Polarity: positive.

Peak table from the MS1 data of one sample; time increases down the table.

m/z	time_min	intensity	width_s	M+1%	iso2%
272.936	5.83	7.8e3	3	-	-
231.907	5.83	5.8e3	7	-	-
256.299	5.83	4.8e3	4	-	-
344.875	5.83	2.5e3	6	-	-
277.236	5.84	5.4e3	3	-	-
482.323	5.84	3.0e3	4	30	-
322.296	5.84	4.2e3	3	-	-
236.999	5.85	4.5e3	34	-	-
325.198	5.85	1.3e4	3	15	9
321.262	5.85	1.0e4	3	-	-
511.156	5.86	1.5e4	3	28	-
527.131	5.86	9.6e3	3	26	13
786.592	5.87	2.8e3	11	-	-
452.271	5.87	2.6e3	4	-	-
415.351	5.87	1.1e4	3	25	-
568.335	5.90	3.2e3	3	35	-
542.322	5.91	5.5e3	3	34	-
321.623	5.91	3.2e3	3	-	-
282.903	5.91	4.1e3	31	-	-
604.296	5.91	3.2e3	3	35	-
344.871	5.91	2.5e3	9	-	-
544.338	5.92	8.1e3	3	27	-
125.084	5.92	3.8e3	15	-	-
291.645	5.92	2.9e3	3	-	-
291.196	5.93	5.2e3	3	-	-
231.904	5.94	5.4e3	5	-	-
218.148	5.94	4.3e3	23	-	-
278.027	5.95	2.5e3	3	-	-
260.638	5.95	6.0e3	3	-	-
301.215	5.96	3.0e3	4	-	-
504.306	5.96	2.5e3	4	-	-
398.329	5.96	4.6e3	5	-	-
126.992	5.96	4.3e3	3	-	-
526.292	5.96	3.9e3	4	34	-
483.324	5.97	5.8e3	4	24	-
398.324	5.97	4.4e3	4	27	-
290.945	5.97	2.7e3	10	-	-
61.007	5.98	7.6e3	181	-	-
229.139	5.98	4.2e3	13	-	-
234.040	5.98	2.8e3	3	-	-
302.214	5.98	2.7e3	4	-	-
303.646	5.98	1.0e4	3	35	-
457.398	5.98	8.9e3	3	28	-
790.557	5.99	2.9e3	34	-	-
502.293	5.99	1.1e4	3	28	-
473.200	5.99	3.9e3	2	-	-
500.272	5.99	3.0e3	3	-	-
590.315	6.00	3.5e3	4	-	-
258.623	6.00	2.9e3	3	-	-
316.055	6.01	1.3e4	3	-	-
318.875	6.01	9.6e3	2	-	-
231.907	6.01	9.4e3	18	-	-
192.939	6.01	5.6e3	3	-	-
100.111	6.01	4.8e3	1	-	-
77.037	6.01	4.0e3	1	-	-
216.949	6.01	3.4e3	18	-	-
361.867	6.01	2.6e3	2	-	-
520.751	6.02	6.7e3	2	-	-
313.637	6.02	6.5e3	3	44	-
566.320	6.02	6.2e3	3	29	-
558.290	6.02	5.0e3	3	22	-
588.313	6.02	4.4e3	4	42	-
431.312	6.02	3.1e3	4	27	-
627.287	6.02	2.5e3	3	-	-
321.624	6.02	1.5e4	3	12	-
459.356	6.02	1.2e4	3	-	-
621.282	6.02	9.7e3	4	25	-
539.312	6.02	6.0e3	3	62	-
272.159	6.02	5.7e3	3	20	-
319.190	6.02	3.0e3	4	-	-
628.286	6.02	2.9e3	4	-	-
280.653	6.03	8.9e3	3	-	-
330.118	6.03	5.2e3	4	69	-
327.078	6.03	4.4e3	4	27	-
472.339	6.03	3.5e3	3	30	-
436.282	6.04	4.1e3	5	-	-
176.558	6.05	3.2e3	3	-	-
313.234	6.05	2.7e3	10	-	-
216.086	6.05	2.4e3	8	-	-
167.548	6.06	3.8e3	22	-	-
330.336	6.06	6.9e3	3	25	-
272.933	6.07	7.4e3	16	-	-
665.188	6.07	5.0e3	3	43	52
613.299	6.08	3.2e3	3	38	-
635.278	6.08	2.8e3	3	-	-
605.548	6.09	5.9e3	25	-	-
448.341	6.09	5.8e3	3	-	-
218.151	6.09	4.2e3	4	-	-
167.551	6.09	3.7e3	7	-	-
399.770	6.09	2.4e3	11	-	-
256.954	6.10	3.4e3	12	-	-
344.871	6.10	2.9e3	11	-	-
424.340	6.11	1.2e4	3	27	-
606.552	6.11	2.5e3	14	-	-
627.532	6.11	3.4e3	21	-	-
257.975	6.11	2.8e3	3	-	-
234.040	6.11	2.7e3	2	-	-
235.169	6.12	1.1e4	3	-	-
225.911	6.12	4.6e3	21	-	-
125.084	6.12	4.2e3	17	-	-
